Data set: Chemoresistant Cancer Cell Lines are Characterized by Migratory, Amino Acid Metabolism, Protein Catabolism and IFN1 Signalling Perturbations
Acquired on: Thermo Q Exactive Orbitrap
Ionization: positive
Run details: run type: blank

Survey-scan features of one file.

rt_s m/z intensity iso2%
1640 172.1332 1.1e6 -
1640 191.1642 8.9e5 -
1641 131.1179 5.7e5 -
1643 273.2366 8.2e5 -
1643 227.1313 7.6e5 -
1643 192.1384 7.5e5 -
1644 249.1573 9.4e5 -
1644 361.2437 7.0e5 -
1644 354.2855 4.1e5 -
1645 212.1056 8.0e5 -
1645 370.2334 7.3e5 -
1646 619.4778 8.0e5 -
1646 200.2010 7.0e5 -
1646 144.1382 6.2e5 -
1646 469.3380 8.0e5 -
1646 113.5855 4.9e5 -
1647 227.2653 7.1e5 -
1648 566.4262 8.4e5 -
1648 212.0845 7.6e5 -
1649 410.3373 9.1e5 -
1650 394.3137 6.5e5 -
1651 365.2067 8.6e5 -
1651 163.1330 6.5e5 -
1651 169.1333 4.8e5 -
1652 266.2326 9.3e5 -
1652 195.1230 8.6e5 -
1652 117.5913 8.3e5 -
1652 273.2367 8.1e5 -
1653 138.0913 9.5e5 -
1653 100.1091 8.3e5 -
1654 361.2438 1.1e6 -
1654 384.2208 1.1e6 -
1654 277.2300 8.5e5 -
1654 905.6780 8.2e5 -
1654 313.1756 5.4e5 -
1655 331.2018 1.0e6 -
1656 122.0965 9.8e5 -
1656 342.2649 7.8e5 -
1656 169.8763 7.4e5 -
1656 212.1646 7.0e5 -
1656 150.1125 4.8e5 -
1656 340.3148 1.2e6 -
1656 416.2673 1.0e6 -
1656 679.3173 7.8e5 -
1656 470.2602 6.9e5 -
1656 227.2637 6.6e5 -
1657 260.1856 1.0e6 -
1657 453.1024 8.0e5 -
1658 92.0584 6.7e5 -
1658 362.2411 5.9e5 -
1659 227.2186 9.2e5 -
1659 460.2942 9.1e5 -
1660 299.2579 8.6e5 -
1660 683.5229 6.9e5 -
1661 348.2566 7.1e5 -
1661 85.1892 3.8e5 -
1663 277.2294 9.9e5 -
1663 150.1125 9.1e5 -
1663 435.3333 9.0e5 -
1663 384.2209 8.0e5 -
1663 227.2120 7.8e5 -
1665 340.3263 9.5e5 -
1665 227.1449 9.3e5 -
1665 97.6839 7.0e5 -
1666 340.2034 1.1e6 -
1666 249.1849 6.5e5 -
1666 353.2064 5.0e5 -
1667 249.1574 6.7e5 -
1667 85.0639 8.1e5 -
1667 343.3066 7.6e5 -
1667 405.1992 7.5e5 -
1667 475.8268 7.2e5 -
1667 151.0966 6.0e5 -
1670 331.7556 7.1e5 -
1670 356.2791 6.1e5 -
1670 497.3387 5.4e5 -
1670 340.0929 4.5e5 -
1671 322.8275 4.3e5 -
1671 217.1589 3.1e5 -
1672 278.2116 6.3e5 -
1672 250.0508 5.8e5 -
1672 156.0769 2.3e5 -
1673 218.1538 4.3e5 -
1674 166.0862 4.3e5 -
1675 391.2839 6.8e5 -
1675 145.0256 5.9e5 -
1675 128.0707 4.0e5 -
1675 595.6402 4.0e5 -
1675 162.9845 3.9e5 -
1675 150.0914 3.3e5 -
1675 223.0967 2.3e5 -
1676 216.0195 3.1e5 -
1676 313.1753 2.9e5 -
1676 145.0973 2.8e5 -
1677 222.1124 4.6e5 -
1677 120.0807 2.6e5 -
1678 599.4017 5.1e5 -
1678 164.9816 2.6e5 -
1678 174.1274 2.4e5 -
1678 257.1502 7.0e5 -
